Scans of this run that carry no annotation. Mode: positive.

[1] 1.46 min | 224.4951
172.9792 = 55 / 182.9636 = 123 / 190.9898 = 185 / 191.9906 = 61 / 200.9743 = 278 / 201.9751 = 66 / 202.9718 = 74 / 218.9849 = 999 / 219.9857 = 251 / 220.9825 = 284

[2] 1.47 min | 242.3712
182.9636 = 420 / 190.9899 = 851 / 192.9874 = 229 / 200.9742 = 476 / 201.9751 = 226 / 216.9519 = 290 / 218.9849 = 999 / 219.9857 = 588 / 220.9825 = 229 / 234.9625 = 218

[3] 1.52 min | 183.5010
153.0104 = 410 / 154.9685 = 541 / 162.9948 = 832 / 163.9955 = 306 / 164.9923 = 269 / 172.9792 = 999 / 173.9800 = 366 / 174.9767 = 296 / 176.9694 = 273

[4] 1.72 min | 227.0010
158.9650 = 999 / 188.9653 = 73

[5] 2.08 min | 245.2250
176.9696 = 132 / 186.1010 = 806 / 197.0932 = 142 / 209.0933 = 282 / 227.1040 = 129 / 230.0911 = 999 / 231.0944 = 114

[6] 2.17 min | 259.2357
170.0822 = 55 / 184.0853 = 50 / 211.1090 = 62 / 212.0804 = 73 / 213.0882 = 127 / 223.1090 = 196 / 241.1197 = 59 / 244.1068 = 999 / 245.1102 = 100 / 250.1665 = 48

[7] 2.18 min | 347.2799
213.0883 = 50 / 259.1304 = 999 / 260.1338 = 324 / 275.1255 = 123 / 288.1331 = 41 / 314.1127 = 30

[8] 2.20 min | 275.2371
259.1304 = 999 / 260.1018 = 38

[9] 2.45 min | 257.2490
176.9695 = 511 / 180.5814 = 999

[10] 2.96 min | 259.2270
170.0822 = 54 / 184.0853 = 62 / 211.1090 = 67 / 212.0804 = 85 / 213.0883 = 141 / 223.1090 = 235 / 241.1197 = 68 / 244.1068 = 999 / 245.1102 = 105 / 257.2491 = 36

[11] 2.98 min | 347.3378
244.1068 = 40 / 259.1304 = 999

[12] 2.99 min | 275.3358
176.9695 = 130 / 244.1069 = 999 / 259.1304 = 458

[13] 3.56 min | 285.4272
239.1041 = 214 / 239.1404 = 318 / 252.1120 = 430 / 270.1226 = 999

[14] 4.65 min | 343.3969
176.9695 = 359 / 218.1036 = 375 / 294.1566 = 341 / 331.1519 = 999 / 338.1828 = 654

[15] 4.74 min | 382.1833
168.0665 = 225 / 170.0823 = 53 / 176.9696 = 53 / 186.0772 = 463 / 204.0878 = 999 / 205.0912 = 115 / 232.1193 = 66 / 296.1145 = 66 / 332.1357 = 53 / 350.1465 = 119

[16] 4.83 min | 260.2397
160.0978 = 247 / 182.0823 = 238 / 186.0772 = 170 / 200.0929 = 114 / 210.0773 = 145 / 212.0930 = 140 / 214.1087 = 999 / 215.1120 = 103 / 224.0931 = 225 / 242.1037 = 116

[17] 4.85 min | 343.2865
160.0977 = 33 / 180.0666 = 68 / 214.1087 = 999 / 215.1120 = 87 / 224.0931 = 129 / 242.1038 = 52 / 261.1178 = 195 / 296.1372 = 42

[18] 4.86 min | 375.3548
176.9694 = 45 / 180.0665 = 54 / 188.0913 = 43 / 214.1087 = 999 / 215.1121 = 108 / 224.0931 = 91 / 261.1178 = 165 / 296.1372 = 59 / 331.1519 = 307 / 332.1549 = 43

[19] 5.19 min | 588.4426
170.0822 = 251 / 194.1187 = 419 / 196.0824 = 227 / 218.1036 = 270 / 249.1249 = 228 / 488.1693 = 267 / 520.1954 = 999 / 521.1987 = 233 / 552.2219 = 970 / 553.2258 = 270

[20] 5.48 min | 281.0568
191.1078 = 191 / 224.0930 = 260 / 236.1295 = 999 / 245.1299 = 260 / 263.1406 = 410 / 279.1355 = 456

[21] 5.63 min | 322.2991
176.9695 = 339 / 261.1533 = 378 / 266.1768 = 560 / 294.1718 = 333 / 295.1306 = 340 / 305.1152 = 345 / 305.1515 = 307 / 307.1306 = 822 / 320.1511 = 586 / 320.1875 = 999

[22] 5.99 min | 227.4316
176.9695 = 36 / 209.1661 = 999 / 210.0774 = 34 / 210.1694 = 168

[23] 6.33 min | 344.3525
177.1132 = 301 / 178.1166 = 41 / 221.1397 = 120 / 239.1503 = 82 / 283.1769 = 50 / 315.1358 = 37 / 327.2033 = 999 / 328.2066 = 150 / 342.1932 = 33

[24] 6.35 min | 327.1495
164.0784 = 133 / 177.1132 = 999 / 221.1397 = 499 / 239.1503 = 238 / 265.1297 = 118 / 283.1768 = 196 / 307.1304 = 128 / 308.1146 = 196 / 325.1412 = 274 / 325.1776 = 332

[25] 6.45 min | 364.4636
345.1465 = 291 / 347.1260 = 345 / 347.1624 = 304 / 348.1100 = 425 / 349.1299 = 380 / 349.1415 = 399 / 362.1618 = 766 / 362.1732 = 440 / 362.1982 = 999 / 362.2345 = 289

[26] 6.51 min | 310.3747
165.0920 = 382 / 191.1078 = 353 / 250.1453 = 876 / 252.1245 = 496 / 266.1403 = 447 / 291.0993 = 434 / 291.1357 = 476 / 292.1198 = 336 / 308.1510 = 346 / 308.1875 = 999

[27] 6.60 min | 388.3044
177.1132 = 394 / 178.1165 = 54 / 221.1397 = 94 / 243.1718 = 60 / 283.1768 = 62 / 310.1667 = 79 / 327.2033 = 77 / 371.2297 = 999 / 372.2331 = 167 / 386.1829 = 58

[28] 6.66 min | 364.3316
195.0776 = 251 / 275.0536 = 350 / 347.1256 = 325 / 348.1459 = 248 / 349.1414 = 436 / 362.1368 = 414 / 362.1618 = 643 / 362.1731 = 285 / 362.1982 = 999 / 362.2345 = 318

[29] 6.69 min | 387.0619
242.1401 = 999 / 351.1096 = 641 / 353.1252 = 553 / 365.1366 = 639 / 367.1885 = 925 / 368.1361 = 669 / 368.2452 = 673 / 369.1201 = 652 / 383.1360 = 679 / 385.1990 = 528

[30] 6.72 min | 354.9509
321.0987 = 309 / 335.1255 = 355 / 336.1096 = 275 / 336.1461 = 291 / 337.1412 = 356 / 338.1254 = 343 / 338.1615 = 219 / 339.1097 = 218 / 353.1363 = 498 / 353.1728 = 999

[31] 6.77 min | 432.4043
177.1132 = 191 / 221.1397 = 98 / 265.1662 = 35 / 309.1927 = 52 / 327.2033 = 56 / 371.2298 = 33 / 415.2562 = 999 / 416.2596 = 201

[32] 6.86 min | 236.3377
176.9695 = 111 / 177.1033 = 114 / 180.1030 = 155 / 218.1553 = 999 / 219.1586 = 182 / 234.1503 = 139

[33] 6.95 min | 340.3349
161.1256 = 41 / 170.1310 = 32 / 209.1661 = 61 / 227.1768 = 37 / 322.2508 = 999 / 323.2542 = 179 / 338.1982 = 41

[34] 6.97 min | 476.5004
153.0949 = 60 / 177.1132 = 142 / 221.1397 = 80 / 265.1660 = 50 / 340.2140 = 42 / 340.2615 = 235 / 341.2649 = 215 / 371.2296 = 49 / 459.2825 = 999 / 460.2860 = 235

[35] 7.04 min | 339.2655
203.1079 = 478 / 320.1148 = 214 / 321.1463 = 255 / 322.1304 = 290 / 322.1670 = 205 / 323.1146 = 199 / 324.1700 = 999 / 337.1413 = 376 / 337.1779 = 416 / 337.2222 = 316

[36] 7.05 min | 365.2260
335.1257 = 85 / 339.1934 = 999 / 340.1969 = 131 / 347.1622 = 88 / 348.1098 = 75 / 349.1301 = 83 / 349.1414 = 94 / 363.1572 = 165 / 363.1936 = 107 / 363.2663 = 89

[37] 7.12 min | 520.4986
177.1132 = 102 / 221.1396 = 60 / 309.1926 = 39 / 409.1630 = 49 / 439.1624 = 42 / 454.1738 = 44 / 457.1370 = 42 / 503.3091 = 999 / 504.3125 = 273 / 505.3143 = 50

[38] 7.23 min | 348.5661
174.1098 = 334 / 217.0542 = 680 / 287.1295 = 271 / 319.1308 = 288 / 331.1306 = 318 / 331.1665 = 244 / 332.1145 = 295 / 332.1513 = 308 / 333.1462 = 381 / 346.2032 = 999

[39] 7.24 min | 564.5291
177.1132 = 78 / 188.1219 = 64 / 221.1396 = 38 / 351.1572 = 51 / 547.3354 = 999 / 547.3584 = 33 / 548.3387 = 293 / 549.3410 = 51

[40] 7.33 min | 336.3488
168.1097 = 180 / 305.1147 = 165 / 307.1306 = 179 / 318.1353 = 151 / 319.1306 = 263 / 320.1146 = 238 / 321.1353 = 168 / 321.1462 = 164 / 334.1669 = 199 / 334.2032 = 999

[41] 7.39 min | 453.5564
151.1162 = 541 / 227.1754 = 83 / 322.2509 = 337 / 323.2542 = 55 / 435.3357 = 999 / 436.3391 = 268

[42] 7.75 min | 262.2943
173.1084 = 78 / 202.0623 = 156 / 216.1144 = 89 / 217.0985 = 704 / 218.1019 = 92 / 220.0730 = 999 / 221.0764 = 92 / 234.1252 = 569 / 235.1285 = 66 / 244.1095 = 55

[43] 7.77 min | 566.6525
173.1084 = 53 / 188.8114 = 55 / 202.0623 = 82 / 220.0730 = 999 / 234.1252 = 78 / 235.1284 = 41 / 262.1202 = 621 / 263.1172 = 32 / 533.1702 = 30

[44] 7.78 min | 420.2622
220.0730 = 999 / 255.0990 = 93 / 387.1461 = 83 / 403.1519 = 84 / 405.1203 = 117 / 405.1567 = 109 / 405.1673 = 81 / 418.1884 = 83 / 418.2248 = 184 / 418.2608 = 141

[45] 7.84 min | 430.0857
216.1244 = 999 / 393.1567 = 271 / 395.1361 = 434 / 397.1517 = 301 / 407.1724 = 244 / 410.1472 = 272 / 410.1833 = 257 / 411.1311 = 271 / 413.1466 = 388 / 423.1311 = 255

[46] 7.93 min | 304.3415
152.0783 = 40 / 182.1187 = 999 / 183.1220 = 112

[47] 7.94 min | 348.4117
152.0782 = 36 / 182.1186 = 334 / 183.1221 = 124 / 304.1562 = 999 / 346.2032 = 33

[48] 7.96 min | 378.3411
182.1187 = 999 / 345.1352 = 65 / 347.1258 = 111 / 349.1414 = 81 / 361.1302 = 107 / 361.1411 = 65 / 363.1094 = 65 / 363.1461 = 95 / 376.2139 = 91 / 376.2505 = 215

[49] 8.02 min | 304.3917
176.9695 = 39 / 182.1187 = 999 / 183.1221 = 80 / 302.2133 = 158

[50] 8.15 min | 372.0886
307.1195 = 761 / 335.1145 = 951 / 337.1302 = 999 / 339.1095 = 849 / 339.1457 = 729 / 353.1250 = 912 / 355.1407 = 894 / 357.1564 = 676 / 370.1518 = 821 / 370.1882 = 720

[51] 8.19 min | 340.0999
175.1128 = 134 / 203.1079 = 440 / 207.1393 = 106 / 230.1190 = 85 / 235.1343 = 173 / 262.1454 = 233 / 294.1718 = 999 / 295.1751 = 168 / 308.1512 = 159 / 338.2345 = 89

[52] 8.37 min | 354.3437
177.0969 = 114 / 203.1079 = 219 / 207.1392 = 51 / 230.1190 = 66 / 235.1343 = 151 / 262.1454 = 256 / 294.1718 = 999 / 295.1751 = 178 / 308.1876 = 51 / 322.1669 = 198

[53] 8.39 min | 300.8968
203.1079 = 116 / 294.1718 = 999 / 295.1751 = 152

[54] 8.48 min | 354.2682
200.1446 = 999 / 203.1079 = 151 / 262.1453 = 161 / 291.1243 = 113 / 294.1717 = 315 / 321.1353 = 130 / 335.1145 = 108 / 335.1508 = 136 / 336.1462 = 106 / 337.1300 = 174

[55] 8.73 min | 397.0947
297.2555 = 999 / 335.1508 = 208 / 349.1303 = 277 / 361.1304 = 247 / 361.1668 = 244 / 363.1461 = 370 / 377.1617 = 251 / 379.1410 = 457 / 379.1774 = 239 / 381.1566 = 405

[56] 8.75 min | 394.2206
297.2554 = 830 / 333.1352 = 471 / 359.1511 = 490 / 361.1303 = 587 / 361.1667 = 539 / 375.1460 = 694 / 377.1253 = 579 / 377.1617 = 854 / 379.1410 = 740 / 394.2246 = 999

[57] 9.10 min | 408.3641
347.1511 = 484 / 361.1305 = 520 / 361.1667 = 469 / 363.1458 = 408 / 375.1460 = 802 / 379.1411 = 378 / 389.1618 = 512 / 391.1411 = 742 / 391.1774 = 618 / 393.1566 = 999

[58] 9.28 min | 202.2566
152.1079 = 334 / 153.0919 = 276 / 153.1113 = 51 / 170.1186 = 999 / 171.1219 = 80 / 200.1445 = 34

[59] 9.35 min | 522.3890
174.1162 = 586 / 425.1832 = 999 / 437.1472 = 671 / 439.1624 = 941 / 457.1735 = 534 / 481.1736 = 883 / 497.2052 = 679 / 505.1734 = 728 / 505.2100 = 933 / 507.1889 = 545

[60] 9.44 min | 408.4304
347.1510 = 517 / 361.1305 = 582 / 373.1667 = 483 / 375.1461 = 856 / 389.1618 = 651 / 391.1411 = 942 / 391.1775 = 999 / 393.1567 = 987 / 393.1929 = 500 / 397.1517 = 538

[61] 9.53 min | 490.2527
427.1626 = 562 / 433.1519 = 561 / 453.1780 = 680 / 454.1741 = 714 / 455.1576 = 828 / 457.1734 = 779 / 471.1889 = 573 / 473.1833 = 587 / 475.1991 = 999 / 481.2101 = 743

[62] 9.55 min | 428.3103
377.1254 = 486 / 377.1617 = 487 / 379.1410 = 561 / 393.1567 = 661 / 395.1361 = 669 / 395.1722 = 735 / 409.1518 = 636 / 409.1881 = 539 / 411.1674 = 999 / 413.1466 = 470

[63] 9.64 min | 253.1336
161.0719 = 707 / 165.1225 = 566 / 189.0670 = 229 / 192.1030 = 119 / 193.0982 = 187 / 221.0934 = 999 / 222.0968 = 150

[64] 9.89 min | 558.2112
313.2756 = 852 / 381.1568 = 417 / 437.1833 = 999 / 439.1992 = 412 / 442.2100 = 368 / 447.3243 = 468 / 449.1837 = 377 / 475.1993 = 371 / 479.1942 = 536 / 539.2163 = 556

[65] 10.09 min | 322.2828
161.1200 = 510 / 245.1186 = 379 / 247.1344 = 389 / 261.1137 = 473 / 261.1502 = 390 / 305.1401 = 630 / 307.1194 = 360 / 307.1556 = 441 / 320.2602 = 367 / 320.2966 = 999

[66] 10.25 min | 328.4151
158.1185 = 999 / 159.1219 = 99 / 164.1253 = 185 / 176.1292 = 304 / 310.2395 = 89 / 311.2236 = 536 / 312.2269 = 104

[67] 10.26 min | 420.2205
158.1185 = 151 / 164.1252 = 110 / 328.2502 = 999 / 403.1774 = 37 / 405.1566 = 36

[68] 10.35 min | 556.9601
313.2756 = 999 / 314.2790 = 186 / 331.2863 = 290 / 507.1886 = 104 / 509.2047 = 103 / 521.2046 = 142 / 523.2207 = 152 / 539.2150 = 100 / 539.2914 = 100 / 541.1946 = 93

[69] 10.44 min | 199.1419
149.0606 = 73 / 163.1127 = 164 / 167.0713 = 999 / 168.0746 = 89 / 176.9695 = 30 / 178.1004 = 115 / 180.0975 = 32 / 181.1234 = 40

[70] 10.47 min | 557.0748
313.2756 = 999 / 314.2789 = 182 / 331.2862 = 271 / 521.2045 = 112 / 521.2409 = 89 / 523.2203 = 120 / 539.2154 = 105 / 539.2913 = 100 / 554.4081 = 105 / 555.4115 = 90

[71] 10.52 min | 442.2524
175.1339 = 501 / 233.1761 = 332 / 395.1723 = 202 / 407.1726 = 225 / 409.1518 = 260 / 409.1880 = 203 / 423.1674 = 237 / 425.1832 = 306 / 425.3134 = 999 / 426.3168 = 254

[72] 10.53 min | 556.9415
313.2756 = 999 / 314.2789 = 167 / 331.2863 = 262 / 425.3135 = 171 / 521.2047 = 112 / 523.1844 = 84 / 523.2205 = 117 / 539.2916 = 92 / 554.4083 = 452 / 555.4116 = 283

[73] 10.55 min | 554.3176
313.2755 = 999 / 331.2863 = 312 / 507.1890 = 135 / 519.2258 = 129 / 521.2046 = 200 / 521.2413 = 120 / 535.2208 = 134 / 537.2001 = 118 / 537.2359 = 126 / 539.2155 = 158

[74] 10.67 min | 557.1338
313.2755 = 999 / 314.2789 = 203 / 331.2862 = 286 / 507.1893 = 80 / 521.2043 = 86 / 521.2410 = 69 / 523.1844 = 80 / 523.2205 = 83 / 539.2157 = 101 / 539.2913 = 97

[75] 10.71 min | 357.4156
240.2336 = 909 / 241.2370 = 158 / 288.2915 = 999

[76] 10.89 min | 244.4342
150.8220 = 68 / 151.1127 = 87 / 153.0919 = 119 / 161.0971 = 143 / 163.0763 = 54 / 179.1077 = 228 / 181.0870 = 999 / 182.0904 = 95 / 197.1183 = 63 / 226.2543 = 242

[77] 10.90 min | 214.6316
149.1334 = 234 / 153.0919 = 491 / 159.1178 = 275 / 165.0920 = 484 / 176.9694 = 139 / 177.1285 = 544 / 181.0870 = 999 / 195.1392 = 245

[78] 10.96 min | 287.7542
160.9775 = 82 / 162.9745 = 72 / 171.1026 = 56 / 222.9702 = 68 / 224.9672 = 118 / 241.1086 = 117 / 241.1449 = 53 / 268.2651 = 999 / 269.2684 = 217 / 270.2808 = 100

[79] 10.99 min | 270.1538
167.1077 = 116 / 171.1026 = 228 / 177.0920 = 214 / 191.1078 = 161 / 195.1027 = 999 / 196.1061 = 142 / 205.0871 = 158 / 209.1185 = 183 / 219.1029 = 180 / 237.1135 = 765

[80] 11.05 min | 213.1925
153.0919 = 999 / 154.0953 = 75 / 163.0763 = 162 / 181.0870 = 365 / 182.0904 = 35 / 199.0977 = 90

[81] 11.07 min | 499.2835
153.0919 = 321 / 175.1339 = 283 / 233.1761 = 247 / 465.1780 = 174 / 465.2144 = 173 / 481.2094 = 199 / 483.1890 = 148 / 483.2251 = 182 / 483.3554 = 999 / 484.3589 = 286

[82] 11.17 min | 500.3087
175.1339 = 158 / 233.1761 = 159 / 240.2337 = 999 / 241.2370 = 235 / 261.1113 = 152 / 316.3228 = 805 / 317.3263 = 510 / 343.2977 = 133 / 483.3555 = 553 / 484.3589 = 146

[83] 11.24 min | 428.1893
270.3172 = 859 / 271.3206 = 999 / 426.2057 = 93

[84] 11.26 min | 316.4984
158.1616 = 100 / 270.3172 = 999 / 271.3205 = 86

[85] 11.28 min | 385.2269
268.2651 = 395 / 269.2684 = 72 / 270.3171 = 488 / 271.3206 = 999 / 316.2864 = 79 / 323.1507 = 68 / 335.1507 = 93 / 337.1301 = 92 / 337.1664 = 74 / 367.1772 = 84

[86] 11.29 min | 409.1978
270.3172 = 999 / 359.1509 = 68 / 359.1873 = 68 / 361.1666 = 94 / 375.1824 = 92 / 377.1617 = 97 / 391.1774 = 131 / 393.1566 = 80 / 393.1931 = 139 / 395.1723 = 78

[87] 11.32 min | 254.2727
198.0820 = 999 / 199.0854 = 99 / 200.0778 = 60

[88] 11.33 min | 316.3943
158.1616 = 34 / 199.0791 = 39 / 233.1186 = 30 / 254.1450 = 101 / 255.1483 = 999 / 256.1407 = 128

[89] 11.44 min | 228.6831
151.1127 = 363 / 161.0971 = 247 / 169.0869 = 48 / 169.1233 = 199 / 179.1077 = 355 / 180.1111 = 40 / 197.1184 = 354 / 198.1217 = 48 / 215.1291 = 999 / 216.1324 = 120

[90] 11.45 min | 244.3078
151.1127 = 43 / 161.0970 = 128 / 169.0869 = 41 / 169.1233 = 74 / 179.1077 = 165 / 193.1234 = 36 / 197.1184 = 87 / 212.1658 = 39 / 215.1291 = 999 / 216.1325 = 77

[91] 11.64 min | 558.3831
167.1077 = 122 / 175.1339 = 251 / 233.1761 = 210 / 291.2183 = 156 / 349.2607 = 76 / 507.2252 = 73 / 509.2043 = 82 / 539.2516 = 66 / 541.3976 = 999 / 542.4011 = 316

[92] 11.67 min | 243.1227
151.0763 = 34 / 163.1127 = 48 / 165.1284 = 223 / 175.1128 = 225 / 193.1235 = 999 / 194.1268 = 122 / 197.1548 = 31 / 211.1341 = 201 / 225.1499 = 173 / 229.1448 = 141

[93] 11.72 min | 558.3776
158.1549 = 999 / 159.1583 = 96 / 233.1761 = 38 / 507.2250 = 40 / 509.2043 = 38 / 511.2202 = 41 / 539.2513 = 42 / 541.3976 = 158 / 542.4013 = 44 / 556.3943 = 102

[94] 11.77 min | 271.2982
161.1334 = 228 / 167.0865 = 255 / 175.1492 = 999 / 181.1234 = 199 / 189.1285 = 300 / 207.1392 = 547 / 209.1185 = 432 / 225.1499 = 441 / 239.1656 = 296 / 249.2076 = 260

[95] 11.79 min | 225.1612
149.0970 = 504 / 153.0919 = 859 / 161.1334 = 567 / 165.1284 = 336 / 167.1077 = 296 / 175.1128 = 999 / 175.1492 = 292 / 179.1441 = 510 / 193.1235 = 669 / 197.1548 = 732

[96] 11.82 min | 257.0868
172.1707 = 999 / 173.1740 = 71 / 180.1757 = 36 / 197.1548 = 40 / 207.1392 = 52 / 208.1708 = 64 / 225.1499 = 60 / 226.1815 = 210

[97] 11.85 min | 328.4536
158.1185 = 999 / 159.1219 = 105 / 164.1253 = 89 / 176.1292 = 543 / 177.1326 = 41 / 258.2080 = 98 / 263.1657 = 56 / 281.1765 = 80 / 310.2395 = 706 / 311.2429 = 150

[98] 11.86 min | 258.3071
158.1185 = 73 / 173.1335 = 37 / 180.1758 = 102 / 208.1709 = 203 / 209.1742 = 31 / 226.1815 = 999 / 227.1849 = 146

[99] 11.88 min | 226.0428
158.1185 = 209 / 163.1491 = 186 / 165.1284 = 89 / 173.1335 = 98 / 175.1128 = 87 / 180.1758 = 999 / 181.1598 = 88 / 181.1791 = 161 / 193.1235 = 191 / 208.1709 = 361

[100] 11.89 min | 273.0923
158.1185 = 652 / 161.1335 = 175 / 175.1128 = 281 / 180.1757 = 562 / 189.1285 = 244 / 193.1235 = 568 / 207.1392 = 361 / 208.1709 = 999 / 225.1499 = 306 / 239.1656 = 682

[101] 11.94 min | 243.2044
157.1021 = 81 / 165.1284 = 404 / 166.1317 = 49 / 175.1128 = 192 / 183.1391 = 41 / 193.1235 = 178 / 211.1341 = 322 / 212.1375 = 44 / 229.1448 = 999 / 230.1482 = 136

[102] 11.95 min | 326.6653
163.1902 = 458 / 165.1284 = 380 / 193.1234 = 408 / 211.1342 = 486 / 229.1448 = 352 / 230.1482 = 471 / 247.1343 = 999 / 279.1607 = 899 / 293.1401 = 305 / 325.1638 = 484

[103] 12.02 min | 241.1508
153.1283 = 298 / 163.1127 = 807 / 164.1161 = 126 / 173.0971 = 330 / 181.1234 = 999 / 183.1391 = 150 / 191.1078 = 830 / 192.1112 = 117 / 209.1185 = 374 / 227.1292 = 321

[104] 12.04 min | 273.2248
163.1127 = 342 / 173.0971 = 180 / 181.1234 = 518 / 191.1078 = 892 / 192.1111 = 157 / 209.1185 = 734 / 210.1218 = 107 / 227.1291 = 999 / 228.1325 = 126 / 239.1656 = 130

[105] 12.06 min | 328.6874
163.1127 = 120 / 174.9932 = 999 / 176.9902 = 274 / 181.1234 = 236 / 191.1078 = 443 / 227.1292 = 852 / 251.0016 = 121 / 252.9987 = 94 / 277.1815 = 89 / 281.1764 = 111

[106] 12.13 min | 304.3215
177.1284 = 330 / 179.1441 = 212 / 189.1649 = 171 / 209.1549 = 999 / 223.1342 = 577 / 237.1499 = 407 / 255.1606 = 762 / 268.2651 = 409 / 269.2685 = 212 / 287.1870 = 197

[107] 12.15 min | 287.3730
159.1178 = 179 / 177.1284 = 422 / 179.1441 = 107 / 189.1649 = 181 / 209.1548 = 323 / 223.1342 = 274 / 239.1656 = 399 / 255.1606 = 143 / 268.2651 = 999 / 269.2685 = 163

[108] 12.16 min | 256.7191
161.1334 = 351 / 179.1441 = 463 / 189.1285 = 172 / 191.1806 = 131 / 207.1392 = 999 / 208.1425 = 145 / 219.1756 = 133 / 225.1498 = 129 / 237.1863 = 127 / 243.1605 = 106

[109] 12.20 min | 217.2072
153.0919 = 756 / 154.0953 = 63 / 157.1233 = 165 / 167.1076 = 49 / 171.1026 = 45 / 185.1183 = 300 / 186.1217 = 82 / 203.1290 = 999 / 204.1324 = 88 / 207.1392 = 39

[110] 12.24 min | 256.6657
153.1283 = 592 / 161.1334 = 402 / 177.1284 = 591 / 179.1441 = 585 / 189.1285 = 253 / 205.1235 = 680 / 207.1392 = 999 / 223.1342 = 431 / 225.1499 = 310 / 241.1449 = 573

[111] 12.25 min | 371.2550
179.1441 = 160 / 205.1235 = 84 / 207.1392 = 236 / 223.1342 = 135 / 247.1707 = 206 / 268.2650 = 999 / 269.2685 = 181 / 293.1764 = 173 / 307.1921 = 148 / 325.2028 = 154

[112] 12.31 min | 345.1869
165.1284 = 134 / 185.1184 = 145 / 277.1814 = 169 / 277.2178 = 999 / 278.2212 = 195 / 295.1921 = 374 / 295.2285 = 304 / 307.1923 = 218 / 309.2442 = 344 / 325.2029 = 144

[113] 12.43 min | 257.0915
159.1178 = 337 / 167.1440 = 999 / 169.1022 = 157 / 177.1284 = 405 / 187.1128 = 170 / 195.1391 = 564 / 205.1235 = 440 / 223.1342 = 468 / 241.1449 = 469 / 242.1483 = 216

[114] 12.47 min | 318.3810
173.1335 = 148 / 175.1492 = 96 / 191.1442 = 286 / 193.1599 = 189 / 223.1706 = 999 / 224.1740 = 156 / 237.1499 = 261 / 251.1657 = 126 / 269.1764 = 435 / 301.2028 = 112

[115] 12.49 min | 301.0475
173.1335 = 999 / 175.1492 = 308 / 191.1442 = 811 / 192.1475 = 180 / 193.1599 = 213 / 219.1393 = 182 / 223.1706 = 889 / 237.1499 = 521 / 253.1813 = 317 / 269.1764 = 372

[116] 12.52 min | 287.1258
189.1649 = 32 / 221.1549 = 152 / 223.1706 = 37 / 225.1862 = 93 / 239.1656 = 75 / 253.1813 = 133 / 257.1762 = 76 / 285.2053 = 999

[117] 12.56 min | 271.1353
175.1492 = 216 / 185.1336 = 92 / 193.1599 = 134 / 203.1443 = 212 / 214.1134 = 132 / 221.1549 = 999 / 222.1583 = 146 / 239.1656 = 245 / 253.1814 = 91 / 257.1763 = 84

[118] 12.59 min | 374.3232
183.1391 = 54 / 255.1241 = 65 / 265.1815 = 68 / 293.1765 = 999 / 294.1798 = 192 / 305.2128 = 67 / 307.1921 = 184 / 308.1955 = 66 / 325.2029 = 190 / 359.1875 = 73

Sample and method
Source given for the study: environmental samples
Preparation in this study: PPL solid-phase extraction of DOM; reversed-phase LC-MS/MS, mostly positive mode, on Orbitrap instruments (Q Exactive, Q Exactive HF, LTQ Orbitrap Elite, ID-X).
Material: algae extract 5% in marine DOM
Method: laboratory 23
Extract: PPL solid-phase extraction
Data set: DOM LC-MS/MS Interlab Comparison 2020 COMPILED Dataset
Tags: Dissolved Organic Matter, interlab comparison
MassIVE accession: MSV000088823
